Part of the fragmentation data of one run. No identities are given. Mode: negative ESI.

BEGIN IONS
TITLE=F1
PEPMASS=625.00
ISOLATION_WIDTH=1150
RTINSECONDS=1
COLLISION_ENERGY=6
554.27 100
555.28 32
556.28 7
212.08 5
END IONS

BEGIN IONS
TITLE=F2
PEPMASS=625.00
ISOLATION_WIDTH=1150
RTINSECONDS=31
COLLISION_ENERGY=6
554.27 100
555.28 32
233.16 8
556.28 7
212.08 4
END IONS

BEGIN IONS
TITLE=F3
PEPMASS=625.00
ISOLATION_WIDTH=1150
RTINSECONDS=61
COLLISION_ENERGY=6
554.28 100
555.28 33
556.28 7
212.08 5
END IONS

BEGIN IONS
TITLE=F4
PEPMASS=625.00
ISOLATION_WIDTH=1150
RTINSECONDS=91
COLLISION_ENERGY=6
554.27 100
555.27 31
556.28 6
212.08 5
END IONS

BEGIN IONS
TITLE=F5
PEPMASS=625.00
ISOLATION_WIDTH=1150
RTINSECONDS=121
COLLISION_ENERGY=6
554.28 100
555.28 33
556.28 6
212.08 6
END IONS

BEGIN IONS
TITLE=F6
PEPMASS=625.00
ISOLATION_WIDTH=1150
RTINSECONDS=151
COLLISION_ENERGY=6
554.28 100
555.28 31
212.08 7
556.28 7
END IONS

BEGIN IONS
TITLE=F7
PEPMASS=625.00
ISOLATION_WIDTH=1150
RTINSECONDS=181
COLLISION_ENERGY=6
554.27 100
555.28 34
212.08 9
556.28 7
END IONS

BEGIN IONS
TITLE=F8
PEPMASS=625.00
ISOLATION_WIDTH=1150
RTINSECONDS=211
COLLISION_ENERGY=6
554.28 100
555.28 32
89.03 10
212.08 10
556.28 7
END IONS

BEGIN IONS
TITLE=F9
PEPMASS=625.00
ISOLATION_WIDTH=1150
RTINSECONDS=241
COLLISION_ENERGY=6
554.28 100
555.28 31
212.08 11
556.28 7
END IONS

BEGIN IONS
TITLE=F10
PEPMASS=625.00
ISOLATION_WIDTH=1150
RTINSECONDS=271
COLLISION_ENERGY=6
554.28 100
555.28 32
212.08 13
556.28 6
END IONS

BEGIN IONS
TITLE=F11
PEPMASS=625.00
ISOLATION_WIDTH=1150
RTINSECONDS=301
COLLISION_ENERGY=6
554.27 100
555.28 33
212.08 16
556.28 7
END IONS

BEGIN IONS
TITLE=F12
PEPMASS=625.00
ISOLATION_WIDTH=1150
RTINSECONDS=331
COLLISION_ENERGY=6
554.27 100
555.27 30
212.08 15
556.28 5
END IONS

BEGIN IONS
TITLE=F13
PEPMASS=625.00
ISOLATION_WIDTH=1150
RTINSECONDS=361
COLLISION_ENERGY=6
554.27 100
555.28 33
212.08 14
END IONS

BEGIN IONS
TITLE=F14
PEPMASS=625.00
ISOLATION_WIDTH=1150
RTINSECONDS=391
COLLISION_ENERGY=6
554.28 100
555.28 30
212.08 17
556.28 8
END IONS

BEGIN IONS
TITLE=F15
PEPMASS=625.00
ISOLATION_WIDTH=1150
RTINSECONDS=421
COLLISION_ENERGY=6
554.27 100
555.28 33
212.08 17
556.28 6
END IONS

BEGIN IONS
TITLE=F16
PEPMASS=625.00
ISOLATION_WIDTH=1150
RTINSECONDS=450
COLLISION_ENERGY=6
554.27 100
555.28 31
212.08 16
556.28 5
END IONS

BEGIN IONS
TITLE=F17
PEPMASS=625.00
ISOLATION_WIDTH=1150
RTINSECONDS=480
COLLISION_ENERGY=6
554.27 100
555.28 33
212.08 19
556.28 6
END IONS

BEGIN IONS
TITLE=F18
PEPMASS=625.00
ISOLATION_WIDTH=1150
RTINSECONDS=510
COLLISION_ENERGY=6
554.27 100
555.28 30
212.08 20
556.28 7
233.16 5
END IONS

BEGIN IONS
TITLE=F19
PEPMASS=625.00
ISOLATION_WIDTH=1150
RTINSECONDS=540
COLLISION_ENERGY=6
554.27 100
555.28 31
212.08 21
556.28 6
233.16 5
END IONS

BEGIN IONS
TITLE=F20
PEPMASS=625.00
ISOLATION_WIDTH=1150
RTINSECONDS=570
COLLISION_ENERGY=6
554.27 100
555.27 28
212.08 25
556.28 6
END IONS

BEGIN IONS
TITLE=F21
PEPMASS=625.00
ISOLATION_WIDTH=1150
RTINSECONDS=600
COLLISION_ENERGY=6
554.27 100
555.28 33
212.08 13
556.28 6
END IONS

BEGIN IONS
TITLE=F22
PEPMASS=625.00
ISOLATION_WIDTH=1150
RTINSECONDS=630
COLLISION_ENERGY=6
554.27 100
555.28 33
212.08 8
556.28 6
END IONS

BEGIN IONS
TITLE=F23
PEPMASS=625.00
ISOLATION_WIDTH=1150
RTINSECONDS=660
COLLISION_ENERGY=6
554.27 100
555.28 32
556.28 7
212.08 6
END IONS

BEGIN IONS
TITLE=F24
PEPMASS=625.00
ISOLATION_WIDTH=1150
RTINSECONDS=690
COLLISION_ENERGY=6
554.27 100
555.28 31
212.08 6
556.28 6
END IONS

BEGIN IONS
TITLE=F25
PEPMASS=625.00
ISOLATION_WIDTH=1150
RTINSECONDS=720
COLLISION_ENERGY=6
844.05 100
135.82 98
1144.38 80
1123.04 69
884.29 61
1077.85 61
676.22 61
944.29 50
1077.55 50
165.98 46
1087.80 43
1043.52 43
1112.15 42
873.08 40
END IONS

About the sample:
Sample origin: Mus musculus
MS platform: Waters Xevo-G2-XS
Sample: material: colorectal tumor xenograft tissue; treatment: asparagine, intraperitoneal; time: 4 weeks; sex: Male; extract: methanol:acetonitrile 1:1; strain: R2G2 (Rag2/Il2rg immunodeficient); dose: 1 mg/kg body weight
Dataset: Sex-specific effects of exogenous asparagine on colorectal tumor growth, 17β-estradiol levels, and aromatase in mice
Repository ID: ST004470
